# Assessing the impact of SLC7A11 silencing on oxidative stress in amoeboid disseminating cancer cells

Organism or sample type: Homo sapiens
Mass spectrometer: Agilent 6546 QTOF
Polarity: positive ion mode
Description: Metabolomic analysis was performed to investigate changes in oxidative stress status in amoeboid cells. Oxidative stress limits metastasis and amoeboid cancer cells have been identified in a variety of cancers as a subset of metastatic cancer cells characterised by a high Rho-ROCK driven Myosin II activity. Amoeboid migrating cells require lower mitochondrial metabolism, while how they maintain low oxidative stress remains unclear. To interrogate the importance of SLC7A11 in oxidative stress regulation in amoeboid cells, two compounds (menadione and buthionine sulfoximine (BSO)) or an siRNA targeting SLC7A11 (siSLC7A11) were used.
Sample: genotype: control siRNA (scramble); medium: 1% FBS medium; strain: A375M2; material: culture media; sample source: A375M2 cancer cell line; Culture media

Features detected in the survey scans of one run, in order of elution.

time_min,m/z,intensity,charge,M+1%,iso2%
7.67,126.935,8.5e3,-,-,-
7.67,134.026,8.3e3,-,-,-
7.67,604.787,7.2e3,-,-,-
7.67,402.073,6.3e3,-,-,-
7.67,302.890,6.0e3,-,-,-
7.67,292.137,5.8e3,-,-,-
7.67,304.885,5.7e3,-,-,-
7.67,218.909,5.4e3,-,-,-
7.69,102.925,3.0e4,-,-,-
7.69,428.826,2.7e4,-,-,-
7.69,367.147,1.7e4,1,28,-
7.70,229.153,1.4e4,1,21,-
7.70,218.938,1.2e4,-,-,-
7.70,227.137,1.1e4,-,-,-
7.70,199.056,8.7e3,-,-,-
7.70,249.132,7.3e3,-,-,-
7.70,223.067,7.3e3,-,-,-
7.70,258.058,7.1e3,-,-,-
7.70,287.148,6.7e3,-,-,-
7.70,118.946,5.7e3,-,-,-
7.72,200.090,2.5e4,1,14,-
7.72,289.077,2.0e4,-,-,-
7.72,255.132,1.6e4,1,19,-
7.72,273.143,1.4e4,1,20,-
7.72,611.115,9.1e3,1,29,-
7.72,150.057,8.6e3,-,-,-
7.72,138.090,7.5e3,-,-,-
7.72,376.891,7.4e3,-,-,-
7.72,441.169,6.8e3,1,28,-
7.72,633.095,6.4e3,-,-,-
7.74,155.080,1.4e4,-,-,-
7.74,279.098,1.4e4,-,-,-
7.74,298.868,1.2e4,-,-,-
7.74,351.200,1.0e4,-,-,-
7.74,144.064,9.8e3,-,-,-
7.74,324.153,8.8e3,-,-,-
7.74,218.888,8.8e3,-,-,-
7.74,136.930,6.8e3,-,-,-
7.74,410.815,6.7e3,-,-,-
7.74,176.979,5.8e3,-,-,-
7.74,110.008,5.4e3,-,-,-
7.75,411.185,1.9e4,1,32,-
7.75,140.949,1.1e4,-,-,-
7.75,272.122,7.0e3,-,-,-
7.75,218.053,6.3e3,-,-,-
7.75,469.004,5.6e3,-,-,-
7.77,384.112,2.3e4,-,-,-
7.77,433.166,1.7e4,1,29,77
7.77,214.926,1.6e4,-,-,-
7.77,328.136,1.4e4,1,21,-
7.77,302.194,1.2e4,-,-,-
7.77,252.863,6.2e3,-,-,-
7.77,200.928,5.9e3,-,-,-
7.79,423.097,2.0e4,1,26,-
7.79,196.915,1.3e4,-,-,-
7.79,313.136,1.1e4,-,-,-
7.79,198.072,9.6e3,-,-,-
7.79,168.089,9.5e3,-,-,-
7.79,252.071,9.1e3,-,-,-
7.79,372.869,7.4e3,-,-,-
7.79,766.048,7.2e3,-,-,-
7.79,477.107,5.7e3,-,-,-
7.79,252.143,5.5e3,-,-,-
7.79,277.114,5.5e3,-,-,-
7.80,310.126,3.7e4,-,-,-
7.80,122.069,2.2e4,-,-,-
7.80,196.124,1.7e4,-,-,-
7.80,169.132,1.7e4,-,-,-
7.80,180.086,1.3e4,-,-,-
7.80,495.117,1.2e4,-,-,-
7.80,311.125,1.1e4,-,-,-
7.80,262.163,9.9e3,-,-,-
7.80,159.026,9.3e3,-,-,-
7.80,503.208,8.6e3,-,-,-
7.80,477.007,8.5e3,-,-,-
7.80,279.064,7.3e3,-,-,-
7.80,153.101,7.1e3,-,-,-
7.80,334.109,5.8e3,-,-,-
7.80,230.888,5.7e3,-,-,-
7.82,213.122,3.3e4,1,16,-
7.82,142.085,2.7e4,-,-,-
7.82,455.025,1.7e4,1,14,-
7.82,275.108,1.2e4,-,-,-
7.82,281.104,8.5e3,-,-,-
7.82,182.079,5.8e3,-,-,-
7.82,168.064,5.3e3,-,-,-
7.84,380.092,1.2e4,-,-,-
7.84,165.030,8.1e3,-,-,-
7.84,593.902,5.3e3,-,-,-
7.85,285.080,3.4e4,1,21,-
7.85,385.998,1.1e4,-,-,-
7.85,402.073,9.6e3,-,-,-
7.85,344.072,8.5e3,-,-,-
7.85,555.956,8.3e3,-,-,-
7.85,471.194,5.5e3,-,-,-
7.85,120.014,5.3e3,-,-,-
7.87,518.209,3.1e4,1,50,24
7.87,326.075,2.8e4,1,13,-
7.87,101.038,2.5e4,-,-,-
7.87,397.108,2.5e4,1,26,-
7.87,242.915,2.4e4,-,-,-
7.87,545.072,2.0e4,-,-,-
7.87,444.140,1.8e4,1,23,-
7.87,251.075,1.6e4,-,-,-
7.87,429.974,1.4e4,-,-,-
7.87,556.167,1.3e4,1,37,-
7.87,584.167,1.3e4,1,46,-
7.87,304.094,1.2e4,-,-,-
7.87,578.150,1.2e4,1,37,-
7.87,350.118,1.1e4,1,22,-
7.87,146.059,1.0e4,-,-,-
7.87,250.036,1.0e4,-,-,-
7.87,621.901,8.8e3,-,-,-
7.87,462.840,8.7e3,-,-,-
7.87,342.047,7.7e3,-,-,-
7.87,830.941,7.7e3,-,-,-
7.87,649.899,7.2e3,-,-,-
7.87,472.139,7.1e3,-,-,-
7.87,429.231,6.8e3,-,-,-
7.87,108.058,6.8e3,-,-,-
7.87,529.094,6.6e3,1,46,-
7.87,336.150,6.3e3,-,-,-
7.87,562.173,6.2e3,1,52,-
7.87,264.897,6.0e3,-,-,-
7.87,804.094,5.8e3,-,-,-
7.87,776.091,5.6e3,-,-,-
7.87,732.124,5.4e3,1,49,-
7.87,665.866,5.2e3,-,-,-
7.87,110.034,5.2e3,-,-,-
7.89,401.975,2.9e4,1,15,-
7.89,567.052,2.1e4,1,28,-
7.89,331.163,2.1e4,1,21,-
7.89,391.091,1.8e4,1,23,-
7.89,148.074,1.7e4,-,-,-
7.89,611.016,1.3e4,-,-,-
7.89,589.034,1.3e4,1,24,-
7.89,106.064,1.2e4,-,-,-
7.89,423.958,1.2e4,-,-,-
7.89,609.218,1.1e4,1,37,-
7.89,540.191,1.1e4,1,42,-
7.89,643.883,1.1e4,-,-,-
7.89,231.072,1.0e4,-,-,-
7.89,572.135,8.8e3,1,42,-
7.89,617.033,8.7e3,-,-,-
7.89,798.075,7.8e3,-,-,-
7.89,354.147,7.8e3,-,-,-
7.89,375.113,7.3e3,-,-,-
7.89,106.041,7.0e3,-,-,-
7.89,428.165,6.8e3,-,-,-
7.89,676.749,6.3e3,-,-,-
7.89,385.242,6.0e3,-,-,-
7.89,289.031,5.8e3,-,-,-
7.89,129.137,5.7e3,-,-,-
7.89,466.123,5.3e3,-,-,-
7.90,227.101,1.3e4,-,-,-
7.90,417.941,1.3e4,-,-,-
7.90,136.074,1.2e4,-,-,-
7.90,102.052,1.1e4,-,-,-
7.90,456.824,9.6e3,-,-,-
7.90,249.082,6.6e3,-,-,-
7.90,551.076,5.6e3,-,-,-
7.90,810.323,5.2e3,-,-,-
7.92,104.048,2.0e4,-,-,-
7.92,364.017,1.8e4,1,28,-
7.92,320.078,1.1e4,-,-,-
7.92,590.085,1.1e4,-,-,-
7.92,583.018,1.0e4,-,-,-
7.92,596.101,8.9e3,-,-,-
7.92,190.016,8.7e3,-,-,-
7.92,531.083,7.8e3,-,-,-
7.92,383.190,7.4e3,-,-,-
7.92,192.032,6.7e3,-,-,-
7.92,319.134,6.6e3,-,-,-
7.92,120.057,6.3e3,-,-,-
7.92,122.094,5.8e3,-,-,-
7.92,355.130,5.4e3,-,-,-
7.92,788.028,5.3e3,-,-,-
7.94,577.937,1.5e4,1,17,-
7.94,599.919,8.3e3,-,-,-
7.94,366.007,6.2e3,-,-,-
7.94,748.094,6.0e3,1,40,-
7.94,385.081,5.3e3,-,-,-
7.95,117.056,2.3e4,-,-,-
7.95,234.059,1.1e4,-,-,-
7.95,103.043,9.9e3,-,-,-
7.95,354.135,9.6e3,-,-,-
7.95,120.276,8.6e3,-,-,-
7.95,595.041,5.5e3,-,-,-
7.95,120.316,5.3e3,-,-,-
7.97,120.210,3.6e4,-,-,-
7.97,451.139,1.2e4,-,-,-
7.97,283.070,1.1e4,-,-,-
7.97,440.859,8.6e3,-,-,-
7.97,665.047,7.3e3,-,-,-
7.97,205.035,6.6e3,-,-,-
7.97,697.916,6.2e3,-,-,-
7.97,626.163,6.0e3,-,-,-
7.97,599.103,5.8e3,-,-,-
7.97,671.064,5.4e3,-,-,-
7.97,245.183,5.2e3,-,-,-
7.99,407.163,3.0e4,1,28,-
7.99,505.170,1.9e4,-,-,-
7.99,224.087,1.8e4,-,-,-
7.99,462.023,1.8e4,-,-,-
7.99,440.038,1.7e4,-,-,-
7.99,160.095,1.6e4,-,-,-
7.99,477.988,1.5e4,-,-,-
7.99,445.122,1.3e4,-,-,-
7.99,499.154,1.1e4,-,-,-
7.99,484.004,1.1e4,-,-,-
7.99,156.100,1.0e4,-,-,-
7.99,113.058,9.9e3,-,-,-
7.99,675.930,9.9e3,-,-,-
7.99,653.955,9.4e3,-,-,-
7.99,697.098,8.1e3,-,-,-
7.99,621.075,6.7e3,-,-,-
7.99,637.049,6.4e3,-,-,-
7.99,429.144,6.4e3,-,-,-
7.99,681.131,5.8e3,-,-,-
7.99,637.984,5.8e3,-,-,-
7.99,130.085,5.8e3,-,-,-
7.99,669.918,5.7e3,-,-,-
7.99,112.075,5.6e3,-,-,-
7.99,691.897,5.4e3,-,-,-
8.00,456.006,3.2e4,1,16,-
8.00,116.033,1.9e4,-,-,-
8.00,128.001,1.6e4,-,-,-
8.00,418.047,1.6e4,1,23,30
8.00,653.134,1.5e4,1,31,-
8.00,609.988,1.4e4,1,19,-
8.00,631.968,1.4e4,1,26,-
8.00,675.113,1.1e4,-,-,-
8.00,691.081,9.4e3,-,-,-
8.00,653.948,9.0e3,-,-,-
8.00,174.111,8.4e3,-,-,-
8.00,418.060,8.2e3,-,-,-
8.00,259.067,8.1e3,-,-,-
8.00,200.057,7.6e3,-,-,-
8.00,616.001,6.5e3,-,-,-
8.00,420.038,5.2e3,-,-,-
8.02,418.049,1.3e4,1,27,35
8.02,221.129,1.2e4,-,-,-
8.02,934.374,5.6e3,-,-,-
8.04,296.132,2.3e4,1,14,-
8.04,150.076,2.0e4,-,-,-
8.04,458.685,1.2e4,2,37,-
8.04,467.691,1.0e4,2,72,-
8.05,411.220,2.7e4,1,18,-
8.05,100.075,1.4e4,-,-,-
8.05,174.147,1.3e4,-,-,-
8.05,371.200,1.1e4,-,-,-
8.05,267.093,1.1e4,-,-,-
8.05,176.090,8.9e3,-,-,-
8.05,597.240,7.2e3,-,-,-
8.05,217.103,6.9e3,-,-,-
8.05,471.105,6.6e3,-,-,-
8.07,261.088,2.4e4,1,13,-
8.07,433.202,1.2e4,1,25,-
8.07,471.972,1.2e4,-,-,-
8.07,199.070,8.4e3,-,-,-
8.07,182.077,8.1e3,-,-,-
8.07,231.081,7.1e3,-,-,-
8.09,209.126,1.0e4,-,-,-
8.09,302.157,7.1e3,-,-,-
8.09,269.108,5.5e3,-,-,-
8.09,138.090,5.3e3,-,-,-
8.09,329.074,5.3e3,-,-,-
8.10,383.189,2.4e4,1,19,-
8.10,181.095,1.4e4,-,-,-
8.10,647.934,6.8e3,-,-,-
8.10,169.132,6.7e3,-,-,-
8.10,595.254,5.9e3,-,-,-
8.10,341.910,5.7e3,-,-,-
8.10,307.093,5.3e3,-,-,-
8.12,253.080,1.0e4,-,-,-
8.12,132.010,9.4e3,-,-,-
8.12,277.091,7.9e3,-,-,-
8.12,180.062,7.1e3,-,-,-
8.12,143.080,5.5e3,-,-,-
8.12,335.093,5.3e3,-,-,-
8.14,202.015,3.3e4,-,-,-
8.14,201.067,2.8e4,-,-,-
8.14,276.129,1.7e4,-,-,-
8.14,247.073,1.6e4,-,-,-
8.14,174.020,9.5e3,-,-,-
8.14,184.005,8.4e3,-,-,-
8.14,155.080,6.1e3,-,-,-
8.14,460.981,5.9e3,-,-,-
8.14,273.092,5.8e3,-,-,-
8.14,510.192,5.4e3,2,67,-
8.14,291.036,5.4e3,-,-,-
8.14,363.114,5.4e3,-,-,-
8.15,130.064,1.7e4,-,-,-
8.17,321.142,2.6e4,1,19,-
8.17,102.090,2.4e4,-,-,-
8.17,144.064,1.8e4,-,-,-
8.17,485.355,1.6e4,1,31,-
8.17,123.067,1.0e4,-,-,-
8.17,395.142,7.7e3,-,-,-
8.17,150.053,5.6e3,-,-,-
8.17,250.151,5.5e3,-,-,-
8.17,110.007,5.2e3,-,-,-
8.19,180.929,1.9e4,1,21,-
8.19,151.061,1.6e4,-,-,-
8.19,374.902,1.2e4,-,-,-
8.19,309.153,9.7e3,-,-,-
8.19,303.132,5.6e3,-,-,-
8.19,123.116,5.5e3,-,-,-
8.20,275.101,1.0e4,1,16,-
8.20,195.120,7.0e3,-,-,-
8.20,136.930,6.9e3,-,-,-
8.20,158.968,6.9e3,-,-,-
8.22,327.152,2.4e4,-,-,-
8.22,134.059,2.2e4,1,18,-
8.22,249.121,1.3e4,-,-,-
8.22,140.949,1.2e4,-,-,-
8.22,160.074,8.7e3,-,-,-
8.22,121.050,7.8e3,-,-,-
8.22,396.897,5.2e3,-,-,-
8.24,317.110,3.4e4,1,21,-
8.24,376.115,1.6e4,-,-,-
8.24,247.106,1.2e4,1,16,-
8.24,122.059,1.0e4,-,-,-
8.24,106.064,9.7e3,-,-,-
8.24,189.122,5.2e3,-,-,-
8.25,358.104,2.6e4,1,14,-
8.25,647.044,1.1e4,1,28,-
8.25,287.067,1.1e4,-,-,-
8.25,471.083,8.7e3,-,-,-
8.25,212.036,6.2e3,-,-,-
8.25,477.098,6.1e3,-,-,-
8.25,197.988,6.1e3,-,-,-
8.27,158.026,1.2e4,-,-,-
8.27,248.064,5.9e3,-,-,-
8.29,394.106,6.7e3,-,-,-
8.29,302.890,6.1e3,-,-,-
8.30,132.101,1.2e4,-,-,-
8.30,218.938,1.2e4,-,-,-
8.32,198.939,2.0e4,-,-,-
8.32,258.168,7.8e3,-,-,-
8.32,597.239,5.4e3,-,-,-
8.34,144.101,1.6e4,-,-,-
8.34,246.933,1.0e4,-,-,-
8.34,118.927,7.8e3,-,-,-
8.35,141.101,1.1e4,-,-,-
8.35,376.891,7.7e3,-,-,-
8.35,372.868,7.2e3,-,-,-
8.35,610.803,7.0e3,-,-,-
8.35,102.942,6.9e3,-,-,-
8.35,410.815,6.6e3,-,-,-
8.35,100.963,5.2e3,-,-,-
8.39,428.826,2.5e4,-,-,-
8.39,196.915,1.4e4,-,-,-
8.39,510.190,1.2e4,2,39,-
8.39,363.112,6.0e3,-,-,-
8.39,160.041,6.0e3,-,-,-
8.40,413.138,1.3e4,-,-,-
8.40,261.140,1.2e4,1,12,-
8.40,126.935,1.1e4,-,-,-
8.40,394.849,7.1e3,-,-,-
8.40,162.075,6.9e3,-,-,-
8.40,157.082,6.5e3,-,-,-
8.42,116.940,3.1e4,-,-,-
8.42,281.097,1.6e4,-,-,-
8.42,717.268,8.3e3,1,38,-
8.42,450.807,8.0e3,-,-,-
8.42,299.059,6.6e3,-,-,-
8.42,230.888,6.1e3,-,-,-
8.42,218.909,6.0e3,-,-,-
8.42,146.116,5.3e3,-,-,-
8.42,176.979,5.3e3,-,-,-
8.44,275.108,1.5e4,-,-,-
8.44,291.132,9.2e3,-,-,-
8.44,321.149,5.3e3,-,-,-
8.45,297.139,2.1e4,1,15,-
8.45,136.061,1.7e4,-,-,-
8.47,495.198,2.7e4,1,28,8
8.47,229.152,2.2e4,1,16,-
8.47,275.158,2.2e4,1,15,-
8.47,640.084,1.8e4,1,29,12
8.47,298.095,1.1e4,-,-,-
8.47,132.042,9.7e3,-,-,-
8.47,178.070,8.6e3,-,-,-
8.47,379.194,8.4e3,1,26,-
8.47,148.551,8.2e3,-,-,-
8.47,134.052,7.1e3,-,-,-
8.47,693.997,7.0e3,1,33,-
8.47,188.090,5.9e3,-,-,-
8.47,641.082,5.6e3,1,39,-
8.47,1097.192,5.5e3,-,-,-
8.47,684.048,5.2e3,-,-,-
8.49,106.039,3.5e4,-,-,-
8.49,480.092,3.4e4,1,28,-
8.49,177.062,3.0e4,-,-,-
8.49,125.539,2.3e4,-,-,-
8.49,905.260,2.0e4,1,50,-
8.49,317.073,1.7e4,1,17,-
8.49,130.049,1.6e4,-,-,-
8.49,290.100,1.6e4,1,28,-
8.49,486.106,1.5e4,1,29,-
